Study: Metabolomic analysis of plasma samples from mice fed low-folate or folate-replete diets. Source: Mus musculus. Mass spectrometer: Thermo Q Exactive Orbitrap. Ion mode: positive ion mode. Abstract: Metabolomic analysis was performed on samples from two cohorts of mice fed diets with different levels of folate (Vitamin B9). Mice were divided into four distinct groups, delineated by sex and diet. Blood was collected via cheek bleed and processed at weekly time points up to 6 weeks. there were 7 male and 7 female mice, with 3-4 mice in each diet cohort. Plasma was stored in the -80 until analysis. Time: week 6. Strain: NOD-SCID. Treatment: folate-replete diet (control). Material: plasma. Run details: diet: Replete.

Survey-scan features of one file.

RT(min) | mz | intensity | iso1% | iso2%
11.10 | 716.989 | 4.5e5 | - | -
11.10 | 735.569 | 3.5e5 | - | -
11.10 | 798.113 | 3.3e5 | - | -
11.12 | 798.872 | 1.1e6 | - | -
11.12 | 901.720 | 4.8e5 | - | -
11.15 | 835.600 | 2.4e5 | - | -
11.19 | 755.741 | 7.1e5 | - | -
11.19 | 775.007 | 2.9e5 | - | -
11.21 | 776.621 | 1.1e6 | - | -
11.21 | 755.580 | 8.2e5 | - | -
11.21 | 309.165 | 5.9e5 | - | -
11.21 | 347.180 | 2.8e5 | - | -
11.23 | 753.616 | 4.4e5 | - | -
11.23 | 963.877 | 4.2e5 | - | -
11.23 | 798.246 | 4.0e5 | - | -
11.23 | 716.884 | 3.9e5 | - | -
11.23 | 822.859 | 3.9e5 | - | -
11.23 | 808.581 | 3.7e5 | - | -
11.23 | 295.150 | 3.6e5 | - | -
11.25 | 847.103 | 6.2e5 | - | -
11.25 | 776.453 | 5.5e5 | - | -
11.25 | 798.898 | 5.2e5 | - | -
11.27 | 776.650 | 7.3e5 | - | -
11.27 | 758.659 | 3.8e5 | - | -
11.29 | 755.262 | 4.6e5 | - | -
11.29 | 735.726 | 3.9e5 | - | -
11.33 | 755.713 | 7.3e5 | - | -
11.33 | 205.118 | 6.7e5 | - | -
11.33 | 291.129 | 3.8e5 | - | -
11.33 | 931.846 | 3.1e5 | - | -
11.35 | 847.042 | 5.4e5 | - | -
11.37 | 755.689 | 7.7e5 | - | -
11.37 | 776.566 | 7.0e5 | - | -
11.37 | 175.144 | 6.5e5 | - | -
11.37 | 754.527 | 3.0e5 | - | -
11.39 | 234.145 | 3.1e5 | - | -
11.43 | 142.948 | 4.9e5 | - | -
11.43 | 822.217 | 3.5e5 | - | -
11.43 | 847.254 | 2.9e5 | - | -
11.43 | 796.448 | 2.9e5 | - | -
